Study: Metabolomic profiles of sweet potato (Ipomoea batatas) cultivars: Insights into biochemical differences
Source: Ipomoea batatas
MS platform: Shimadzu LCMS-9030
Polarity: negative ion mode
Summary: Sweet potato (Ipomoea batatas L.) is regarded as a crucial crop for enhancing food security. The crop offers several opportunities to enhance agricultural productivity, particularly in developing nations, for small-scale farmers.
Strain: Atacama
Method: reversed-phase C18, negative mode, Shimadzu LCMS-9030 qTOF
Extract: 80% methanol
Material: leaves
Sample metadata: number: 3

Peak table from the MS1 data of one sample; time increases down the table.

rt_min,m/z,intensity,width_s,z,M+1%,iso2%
6.42,723.1317,1.8e3,3,-,-,-
6.42,575.2033,1.5e3,3,-,-,-
6.42,572.6057,1.1e3,2,-,-,-
6.42,579.8035,3.0e3,3,-,-,-
6.42,580.4758,2.5e3,14,-,-,-
6.42,576.8134,1.7e3,1,-,-,-
6.42,575.0654,1.6e3,1,-,-,-
6.42,725.2027,1.5e3,6,-,-,-
6.42,574.7847,1.1e3,1,-,-,-
6.42,406.2798,1.0e3,5,-,-,-
6.42,593.8295,1.9e3,3,-,-,-
6.42,580.1994,1.4e3,14,-,-,-
6.42,594.0326,1.2e3,5,-,-,-
6.42,575.1072,1.2e3,3,-,-,-
6.43,574.8226,1.9e3,3,-,-,-
6.43,722.2562,1.5e3,2,-,-,-
6.43,576.6620,1.4e3,5,-,-,-
6.43,593.0943,1.2e3,3,-,-,-
6.43,528.2907,3.4e3,6,-,-,-
6.43,733.2379,2.7e3,6,-,-,-
6.43,579.4440,2.7e3,13,-,-,-
6.43,579.8340,2.6e3,2,3,71,-
6.43,593.1796,2.4e3,1,-,-,-
6.43,575.2550,2.1e3,5,-,-,-
6.43,575.6052,1.9e3,2,-,-,-
6.43,576.8537,1.7e3,2,-,-,-
6.43,574.3582,1.2e3,3,-,-,-
6.43,581.4774,1.2e3,14,2,114,-
6.43,698.3709,1.2e3,7,-,-,-
6.43,574.0473,1.1e3,2,-,-,-
6.44,578.8502,3.7e3,13,-,-,-
6.44,581.0034,1.8e3,14,-,-,-
6.44,574.6606,1.5e3,2,-,-,-
6.44,576.0119,1.4e3,5,-,-,-
6.44,575.3850,1.2e3,2,-,-,-
6.44,595.0473,1.1e3,10,-,-,-
6.44,578.6725,2.2e3,11,-,-,-
6.44,594.1658,1.5e3,4,-,-,-
6.44,576.7128,1.3e3,2,-,-,-
6.44,573.1154,1.3e3,2,-,-,-
